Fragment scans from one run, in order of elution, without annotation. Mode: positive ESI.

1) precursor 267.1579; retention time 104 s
| m/z | rel. int. |
|---|---|
| 94.065 | 30 |
| 99.041 | 100 |
| 139.082 | 64 |
| 208.079 | 39 |
| 223.142 | 40 |
| 230.994 | 37 |
| 231.142 | 39 |
| 233.161 | 32 |
| 248.900 | 36 |
| 250.939 | 29 |

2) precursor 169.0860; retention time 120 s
| m/z | rel. int. |
|---|---|
| 95.084 | 21 |
| 109.066 | 77 |
| 111.048 | 25 |
| 123.082 | 26 |
| 125.059 | 25 |
| 141.056 | 85 |
| 143.998 | 21 |
| 149.951 | 24 |
| 151.074 | 81 |
| 169.082 | 100 |

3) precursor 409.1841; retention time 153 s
| m/z | rel. int. |
|---|---|
| 106.028 | 8 |
| 157.123 | 10 |
| 223.095 | 10 |
| 250.069 | 16 |
| 268.080 | 32 |
| 278.162 | 100 |
| 279.165 | 16 |
| 391.210 | 9 |
| 407.189 | 10 |
| 409.183 | 54 |

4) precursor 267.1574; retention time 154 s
| m/z | rel. int. |
|---|---|
| 145.102 | 4 |
| 181.119 | 4 |
| 191.108 | 4 |
| 208.118 | 4 |
| 213.123 | 3 |
| 231.131 | 5 |
| 249.112 | 22 |
| 249.143 | 9 |
| 251.090 | 3 |
| 267.156 | 100 |

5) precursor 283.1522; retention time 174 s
| m/z | rel. int. |
|---|---|
| 89.059 | 9 |
| 99.045 | 11 |
| 123.043 | 13 |
| 189.094 | 9 |
| 225.111 | 27 |
| 265.144 | 37 |
| 266.147 | 8 |
| 267.169 | 26 |
| 281.136 | 9 |
| 283.150 | 100 |

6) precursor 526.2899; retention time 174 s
| m/z | rel. int. |
|---|---|
| 123.043 | 9 |
| 181.052 | 46 |
| 219.102 | 12 |
| 265.141 | 17 |
| 267.125 | 10 |
| 267.158 | 30 |
| 283.151 | 23 |
| 284.154 | 10 |
| 343.107 | 16 |
| 526.292 | 100 |

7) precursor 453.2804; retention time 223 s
| m/z | rel. int. |
|---|---|
| 109.063 | 3 |
| 121.098 | 3 |
| 124.087 | 3 |
| 207.100 | 3 |
| 393.224 | 3 |
| 433.260 | 4 |
| 435.236 | 6 |
| 435.276 | 7 |
| 451.267 | 60 |
| 453.282 | 100 |

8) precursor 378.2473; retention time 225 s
| m/z | rel. int. |
|---|---|
| 115.074 | 18 |
| 119.050 | 20 |
| 125.099 | 17 |
| 133.098 | 19 |
| 189.099 | 18 |
| 325.197 | 25 |
| 343.214 | 100 |
| 361.174 | 24 |
| 361.231 | 23 |
| 378.245 | 23 |

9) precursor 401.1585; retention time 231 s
| m/z | rel. int. |
|---|---|
| 118.048 | 40 |
| 167.072 | 45 |
| 330.110 | 45 |
| 349.203 | 38 |
| 367.211 | 31 |
| 383.149 | 100 |
| 383.208 | 27 |
| 383.249 | 24 |
| 399.198 | 70 |
| 401.164 | 63 |

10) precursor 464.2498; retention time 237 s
| m/z | rel. int. |
|---|---|
| 125.097 | 44 |
| 139.076 | 42 |
| 189.110 | 38 |
| 227.127 | 100 |
| 245.140 | 78 |
| 259.121 | 57 |
| 411.200 | 78 |
| 429.210 | 55 |
| 429.256 | 45 |
| 464.248 | 46 |

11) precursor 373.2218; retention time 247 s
| m/z | rel. int. |
|---|---|
| 161.093 | 24 |
| 213.109 | 26 |
| 319.219 | 22 |
| 322.171 | 24 |
| 335.218 | 30 |
| 354.227 | 33 |
| 355.208 | 28 |
| 371.168 | 22 |
| 371.202 | 34 |
| 371.239 | 100 |

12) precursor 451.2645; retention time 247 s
| m/z | rel. int. |
|---|---|
| 127.077 | 6 |
| 147.079 | 5 |
| 217.143 | 7 |
| 245.135 | 9 |
| 251.125 | 5 |
| 335.178 | 14 |
| 393.224 | 12 |
| 433.253 | 6 |
| 449.250 | 45 |
| 451.267 | 100 |

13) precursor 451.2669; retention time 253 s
| m/z | rel. int. |
|---|---|
| 155.071 | 31 |
| 173.081 | 14 |
| 209.080 | 12 |
| 217.108 | 14 |
| 335.182 | 14 |
| 389.178 | 13 |
| 433.208 | 100 |
| 434.213 | 25 |
| 449.252 | 19 |
| 451.267 | 74 |

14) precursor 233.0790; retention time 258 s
| m/z | rel. int. |
|---|---|
| 105.071 | 10 |
| 123.119 | 14 |
| 143.107 | 12 |
| 175.115 | 14 |
| 203.104 | 14 |
| 215.135 | 10 |
| 215.173 | 10 |
| 217.081 | 14 |
| 217.107 | 19 |
| 233.077 | 100 |

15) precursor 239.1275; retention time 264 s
| m/z | rel. int. |
|---|---|
| 99.083 | 17 |
| 105.033 | 49 |
| 113.060 | 15 |
| 163.076 | 100 |
| 164.085 | 16 |
| 166.084 | 16 |
| 193.126 | 21 |
| 221.120 | 35 |
| 222.151 | 40 |
| 239.130 | 56 |

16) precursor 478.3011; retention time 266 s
| m/z | rel. int. |
|---|---|
| 217.147 | 27 |
| 227.123 | 51 |
| 245.142 | 26 |
| 261.110 | 98 |
| 262.111 | 34 |
| 301.165 | 31 |
| 425.255 | 26 |
| 443.268 | 100 |
| 444.268 | 27 |
| 476.271 | 48 |

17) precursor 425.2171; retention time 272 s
| m/z | rel. int. |
|---|---|
| 97.063 | 5 |
| 99.041 | 6 |
| 173.135 | 5 |
| 193.123 | 6 |
| 245.137 | 5 |
| 267.121 | 5 |
| 407.295 | 5 |
| 423.232 | 10 |
| 423.274 | 8 |
| 425.216 | 100 |

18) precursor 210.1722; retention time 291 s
| m/z | rel. int. |
|---|---|
| 100.102 | 8 |
| 105.033 | 27 |
| 135.075 | 10 |
| 138.091 | 10 |
| 149.060 | 100 |
| 149.099 | 11 |
| 150.063 | 13 |
| 177.060 | 12 |
| 193.126 | 10 |
| 193.158 | 11 |

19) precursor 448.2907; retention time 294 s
| m/z | rel. int. |
|---|---|
| 133.063 | 51 |
| 227.129 | 91 |
| 243.155 | 65 |
| 245.139 | 100 |
| 261.146 | 41 |
| 411.272 | 30 |
| 412.285 | 37 |
| 413.250 | 90 |
| 415.236 | 34 |
| 429.241 | 33 |

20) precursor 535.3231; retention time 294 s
| m/z | rel. int. |
|---|---|
| 104.106 | 8 |
| 177.053 | 13 |
| 184.073 | 53 |
| 335.187 | 8 |
| 419.236 | 7 |
| 477.283 | 7 |
| 518.323 | 41 |
| 519.326 | 24 |
| 533.304 | 43 |
| 535.323 | 100 |

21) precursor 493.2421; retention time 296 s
| m/z | rel. int. |
|---|---|
| 230.145 | 4 |
| 249.109 | 25 |
| 267.117 | 5 |
| 305.136 | 13 |
| 457.276 | 5 |
| 473.291 | 5 |
| 477.289 | 8 |
| 491.256 | 12 |
| 491.291 | 14 |
| 493.239 | 100 |

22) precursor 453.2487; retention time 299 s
| m/z | rel. int. |
|---|---|
| 107.083 | 13 |
| 171.107 | 10 |
| 184.070 | 10 |
| 227.126 | 11 |
| 263.206 | 11 |
| 391.256 | 12 |
| 417.258 | 10 |
| 451.228 | 17 |
| 451.268 | 86 |
| 453.246 | 100 |

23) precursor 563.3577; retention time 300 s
| m/z | rel. int. |
|---|---|
| 227.126 | 8 |
| 245.133 | 9 |
| 371.250 | 9 |
| 387.197 | 8 |
| 415.232 | 8 |
| 527.318 | 10 |
| 529.304 | 12 |
| 543.308 | 7 |
| 561.342 | 38 |
| 563.355 | 100 |

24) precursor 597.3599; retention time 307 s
| m/z | rel. int. |
|---|---|
| 227.124 | 6 |
| 353.230 | 5 |
| 409.178 | 6 |
| 409.257 | 6 |
| 437.214 | 7 |
| 543.367 | 3 |
| 577.370 | 3 |
| 594.333 | 3 |
| 595.348 | 23 |
| 597.360 | 100 |

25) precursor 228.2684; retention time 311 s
| m/z | rel. int. |
|---|---|
| 209.156 | 1 |
| 228.269 | 100 |

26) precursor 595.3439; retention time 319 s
| m/z | rel. int. |
|---|---|
| 127.075 | 3 |
| 211.097 | 3 |
| 227.124 | 3 |
| 245.136 | 4 |
| 351.216 | 10 |
| 407.243 | 7 |
| 435.234 | 3 |
| 579.352 | 4 |
| 593.333 | 26 |
| 595.346 | 100 |

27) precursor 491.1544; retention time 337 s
| m/z | rel. int. |
|---|---|
| 105.034 | 21 |
| 149.060 | 20 |
| 215.025 | 5 |
| 285.065 | 7 |
| 334.096 | 100 |
| 335.099 | 8 |
| 371.080 | 9 |
| 389.091 | 7 |
| 475.106 | 19 |
| 476.109 | 5 |

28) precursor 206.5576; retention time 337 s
| m/z | rel. int. |
|---|---|
| 85.059 | 6 |
| 105.032 | 100 |
| 125.103 | 6 |
| 135.125 | 7 |
| 160.991 | 23 |
| 172.127 | 7 |
| 179.005 | 25 |
| 195.053 | 31 |
| 197.012 | 53 |
| 204.052 | 13 |

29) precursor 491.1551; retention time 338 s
| m/z | rel. int. |
|---|---|
| 105.033 | 20 |
| 139.115 | 16 |
| 149.061 | 25 |
| 227.130 | 21 |
| 285.064 | 16 |
| 334.098 | 100 |
| 335.099 | 16 |
| 453.308 | 18 |
| 489.244 | 16 |
| 489.327 | 31 |

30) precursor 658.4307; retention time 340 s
| m/z | rel. int. |
|---|---|
| 278.288 | 10 |
| 308.296 | 50 |
| 309.299 | 10 |
| 326.303 | 22 |
| 327.307 | 9 |
| 337.102 | 10 |
| 344.316 | 100 |
| 345.321 | 28 |
| 415.234 | 8 |
| 469.243 | 7 |

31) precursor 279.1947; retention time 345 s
| m/z | rel. int. |
|---|---|
| 97.064 | 37 |
| 107.087 | 44 |
| 109.066 | 35 |
| 119.087 | 52 |
| 155.150 | 37 |
| 163.110 | 26 |
| 196.062 | 33 |
| 261.186 | 44 |
| 261.222 | 30 |
| 279.192 | 100 |

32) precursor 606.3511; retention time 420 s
| m/z | rel. int. |
|---|---|
| 145.067 | 16 |
| 147.047 | 75 |
| 165.060 | 8 |
| 189.094 | 12 |
| 191.074 | 22 |
| 239.095 | 17 |
| 409.225 | 56 |
| 410.228 | 16 |
| 604.388 | 7 |
| 606.352 | 100 |

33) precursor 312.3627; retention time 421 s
| m/z | rel. int. |
|---|---|
| 76.039 | 1 |
| 95.086 | 1 |
| 237.223 | 1 |
| 239.241 | 1 |
| 312.363 | 100 |

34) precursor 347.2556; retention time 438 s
| m/z | rel. int. |
|---|---|
| 111.078 | 3 |
| 151.071 | 2 |
| 151.097 | 3 |
| 153.094 | 3 |
| 311.294 | 3 |
| 331.279 | 4 |
| 331.304 | 3 |
| 333.299 | 10 |
| 345.245 | 6 |
| 347.258 | 100 |

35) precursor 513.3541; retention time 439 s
| m/z | rel. int. |
|---|---|
| 255.231 | 30 |
| 256.235 | 8 |
| 321.242 | 7 |
| 395.253 | 7 |
| 397.272 | 19 |
| 455.307 | 6 |
| 493.372 | 7 |
| 510.407 | 8 |
| 511.335 | 20 |
| 513.352 | 100 |

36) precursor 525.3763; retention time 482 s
| m/z | rel. int. |
|---|---|
| 151.108 | 1 |
| 177.112 | 2 |
| 211.093 | 2 |
| 267.119 | 2 |
| 313.277 | 2 |
| 507.363 | 2 |
| 507.429 | 5 |
| 522.382 | 3 |
| 523.360 | 41 |
| 525.376 | 100 |

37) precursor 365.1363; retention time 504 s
| m/z | rel. int. |
|---|---|
| 125.135 | 6 |
| 137.132 | 7 |
| 150.028 | 7 |
| 193.097 | 7 |
| 196.983 | 6 |
| 347.329 | 6 |
| 349.183 | 7 |
| 349.264 | 6 |
| 363.290 | 16 |
| 365.135 | 100 |

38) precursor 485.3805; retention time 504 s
| m/z | rel. int. |
|---|---|
| 167.105 | 4 |
| 191.106 | 3 |
| 200.978 | 2 |
| 209.117 | 8 |
| 229.142 | 2 |
| 465.357 | 3 |
| 466.362 | 2 |
| 482.373 | 6 |
| 483.368 | 16 |
| 485.381 | 100 |

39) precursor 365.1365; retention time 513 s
| m/z | rel. int. |
|---|---|
| 119.087 | 4 |
| 223.170 | 4 |
| 226.946 | 5 |
| 231.162 | 4 |
| 238.196 | 5 |
| 243.103 | 5 |
| 309.079 | 4 |
| 349.270 | 7 |
| 363.216 | 7 |
| 365.138 | 100 |

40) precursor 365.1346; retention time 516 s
| m/z | rel. int. |
|---|---|
| 157.123 | 4 |
| 159.064 | 4 |
| 226.963 | 3 |
| 258.860 | 3 |
| 267.233 | 4 |
| 347.314 | 4 |
| 349.252 | 4 |
| 349.285 | 5 |
| 363.264 | 6 |
| 365.136 | 100 |

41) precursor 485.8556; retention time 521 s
| m/z | rel. int. |
|---|---|
| 89.059 | 13 |
| 99.046 | 16 |
| 113.059 | 12 |
| 133.100 | 15 |
| 175.114 | 18 |
| 193.122 | 18 |
| 211.133 | 100 |
| 212.137 | 13 |
| 233.115 | 22 |
| 483.381 | 16 |

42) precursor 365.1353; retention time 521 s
| m/z | rel. int. |
|---|---|
| 137.098 | 7 |
| 158.959 | 4 |
| 163.072 | 4 |
| 223.896 | 5 |
| 268.928 | 5 |
| 347.309 | 5 |
| 349.265 | 6 |
| 349.328 | 5 |
| 363.184 | 9 |
| 365.134 | 100 |

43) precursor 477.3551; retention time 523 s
| m/z | rel. int. |
|---|---|
| 255.193 | 3 |
| 311.294 | 2 |
| 362.200 | 5 |
| 419.219 | 2 |
| 443.384 | 3 |
| 457.387 | 2 |
| 474.326 | 4 |
| 475.329 | 4 |
| 475.382 | 7 |
| 477.356 | 100 |

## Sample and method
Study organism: Homo sapiens
MS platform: maXis
Study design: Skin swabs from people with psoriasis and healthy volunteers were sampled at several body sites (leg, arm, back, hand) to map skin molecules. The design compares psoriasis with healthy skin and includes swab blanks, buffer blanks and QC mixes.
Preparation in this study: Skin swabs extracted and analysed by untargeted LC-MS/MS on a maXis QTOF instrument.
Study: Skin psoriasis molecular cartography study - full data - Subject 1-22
